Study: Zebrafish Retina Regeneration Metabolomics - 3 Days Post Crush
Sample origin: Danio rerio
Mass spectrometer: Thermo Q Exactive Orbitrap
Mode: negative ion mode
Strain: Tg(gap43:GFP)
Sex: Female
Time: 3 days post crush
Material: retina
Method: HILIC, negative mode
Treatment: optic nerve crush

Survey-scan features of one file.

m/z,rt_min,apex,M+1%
134.060,2.54,1.8e5,-
138.875,2.54,1.8e5,-
172.007,2.54,1.7e5,-
164.057,2.54,1.4e5,-
118.969,2.54,1.2e5,-
368.122,2.54,1.1e5,-
129.055,2.56,7.0e5,-
312.096,2.56,5.8e5,12
133.076,2.56,3.3e5,-
179.038,2.56,2.7e5,-
175.124,2.56,2.4e5,-
156.998,2.56,2.2e5,-
142.019,2.56,2.1e5,-
121.040,2.56,2.0e5,-
356.122,2.56,1.4e5,-
183.060,2.56,1.2e5,-
94.924,2.56,1.2e5,-
156.990,2.56,1.1e5,-
135.894,2.58,8.2e5,-
186.103,2.58,7.7e5,-
346.016,2.58,7.4e5,13
158.060,2.58,7.2e5,-
159.066,2.58,4.7e5,-
161.108,2.58,3.3e5,-
327.108,2.58,2.4e5,-
156.004,2.58,1.3e5,-
352.214,2.58,1.3e5,-
138.030,2.58,1.2e5,-
329.086,2.59,8.7e5,12
132.899,2.59,4.9e5,-
136.051,2.59,3.0e5,-
445.149,2.59,2.0e5,-
150.889,2.59,2.0e5,-
267.087,2.59,1.2e5,-
193.098,2.59,1.2e5,-
116.931,2.59,1.1e5,-
384.026,2.61,3.6e5,-
334.882,2.61,2.9e5,-
143.034,2.61,1.1e5,-
370.101,2.63,4.1e5,-
235.956,2.63,3.1e5,-
175.934,2.63,1.5e5,-
135.028,2.65,2.1e6,-
143.107,2.65,1.8e6,-
103.003,2.65,8.9e5,-
132.923,2.65,7.5e5,-
75.008,2.65,5.5e5,-
116.930,2.65,3.6e5,-
157.012,2.65,2.2e5,-
303.064,2.65,1.6e5,-
119.024,2.65,1.1e5,-
192.990,2.66,1.7e6,6
274.950,2.66,3.2e5,-
366.015,2.66,2.6e5,-
197.031,2.68,2.8e5,-
220.009,2.68,2.6e5,-
239.042,2.68,2.5e5,-
180.033,2.68,2.0e5,-
169.014,2.68,1.7e5,-
303.991,2.68,1.5e5,-
232.930,2.68,1.2e5,-
173.004,2.70,1.6e6,-
305.067,2.70,3.6e5,-
336.072,2.70,2.3e5,-
146.053,2.70,2.2e5,-
498.290,2.70,1.2e5,-
154.062,2.70,1.1e5,-
116.931,2.71,1.5e5,-
225.063,2.71,1.4e5,-
172.142,2.71,1.2e5,-
158.942,2.73,2.7e5,-
135.075,2.75,5.5e5,-
135.015,2.75,4.7e5,-
135.046,2.77,6.7e5,-
403.126,2.77,2.0e5,-
161.045,2.77,1.6e5,-
332.992,2.77,1.5e5,-
87.723,2.77,1.1e5,-
110.024,2.78,2.6e5,-
87.723,2.78,1.4e5,-
250.951,2.78,1.2e5,-
241.218,2.78,1.1e5,-
143.107,2.80,1.8e6,-
137.031,2.80,5.9e5,-
294.056,2.80,5.2e5,-
347.074,2.80,3.9e5,-
68.024,2.80,3.1e5,-
293.080,2.80,2.9e5,-
422.121,2.80,2.4e5,-
121.040,2.80,2.3e5,-
294.049,2.80,2.1e5,-
789.497,2.80,1.8e5,-
138.030,2.80,1.2e5,-
283.043,2.80,1.1e5,-
92.024,2.82,4.9e5,-
251.068,2.82,4.2e5,-
218.024,2.82,3.4e5,-
232.046,2.82,2.5e5,-
236.060,2.82,1.9e5,-
244.060,2.82,1.4e5,-
789.477,2.82,1.3e5,-
130.040,2.82,1.2e5,-
84.008,2.84,2.1e6,-
114.017,2.84,1.4e6,-
210.044,2.84,1.4e6,10
351.107,2.84,1.3e6,18
135.014,2.84,8.5e5,-
314.090,2.84,5.1e5,-
380.099,2.84,2.6e5,-
200.056,2.84,2.3e5,-
104.024,2.84,2.3e5,-
389.121,2.84,1.7e5,-
452.106,2.84,1.4e5,-
375.056,2.84,1.4e5,-
87.721,2.84,1.3e5,-
239.060,2.84,1.1e5,-
121.029,2.85,1.4e6,-
145.086,2.85,2.9e5,-
220.084,2.85,2.7e5,-
289.068,2.85,2.3e5,-
152.035,2.85,1.5e5,-
116.034,2.85,1.3e5,-
451.073,2.85,1.3e5,-
359.004,2.87,1.2e5,-
138.038,2.87,1.1e5,-
143.107,2.89,1.8e6,-
92.024,2.89,4.9e5,-
195.052,2.89,3.7e5,-
309.026,2.89,2.3e5,-
281.043,2.89,1.8e5,-
364.012,2.89,1.1e5,-
324.987,2.91,3.4e5,-
333.095,2.91,2.8e5,-
302.052,2.91,2.4e5,-
378.193,2.91,1.2e5,-
360.999,2.92,2.1e6,9
220.048,2.92,8.2e5,10
361.126,2.92,4.3e5,-
322.989,2.92,3.9e5,-
348.142,2.92,3.6e5,-
140.046,2.92,3.4e5,-
68.024,2.92,3.3e5,-
134.022,2.92,2.9e5,-
351.011,2.92,1.2e5,-
429.215,2.92,1.1e5,-
111.019,2.94,1.9e6,3
118.926,2.94,1.2e6,-
185.009,2.94,8.6e5,-
235.957,2.94,8.0e5,18
129.055,2.94,5.2e5,-
456.173,2.94,4.5e5,-
232.962,2.94,3.9e5,-
231.019,2.94,3.2e5,-
196.030,2.94,3.0e5,-
280.037,2.94,1.3e5,-
87.725,2.94,1.3e5,-
210.044,2.96,2.0e6,-
99.925,2.96,4.7e5,-
342.988,2.96,2.9e5,-
211.099,2.96,2.5e5,-
236.093,2.96,2.3e5,-
164.002,2.96,1.3e5,-
272.067,2.96,1.1e5,-
253.002,2.98,6.9e5,-
236.955,2.99,2.2e5,-
121.040,2.99,2.0e5,-
206.082,2.99,1.2e5,-
374.176,2.99,1.1e5,-
403.009,2.99,1.1e5,-
141.016,3.01,1.9e6,-
362.078,3.01,6.7e5,-
101.023,3.01,5.8e5,-
135.038,3.01,3.9e5,-
96.976,3.01,3.4e5,-
341.047,3.01,2.8e5,-
87.044,3.01,2.4e5,-
116.930,3.01,1.8e5,-
178.037,3.01,1.1e5,-
245.078,3.03,2.4e5,-
135.075,3.03,1.9e5,-
101.060,3.05,1.6e6,-
300.097,3.05,1.9e5,-
194.906,3.06,1.6e6,-
152.939,3.06,8.4e5,-
135.894,3.06,7.6e5,-
390.073,3.06,6.1e5,14
131.070,3.06,5.7e5,-
99.925,3.06,4.5e5,-
99.008,3.06,4.2e5,-
288.930,3.06,2.8e5,-
107.024,3.06,2.4e5,-
195.906,3.06,2.0e5,-
180.842,3.06,1.8e5,-
178.844,3.06,1.7e5,-
361.999,3.06,1.5e5,-
352.927,3.06,1.4e5,-
169.025,3.06,1.1e5,-
284.993,3.06,1.1e5,-
192.911,3.06,1.1e5,-
212.951,3.08,8.0e5,-
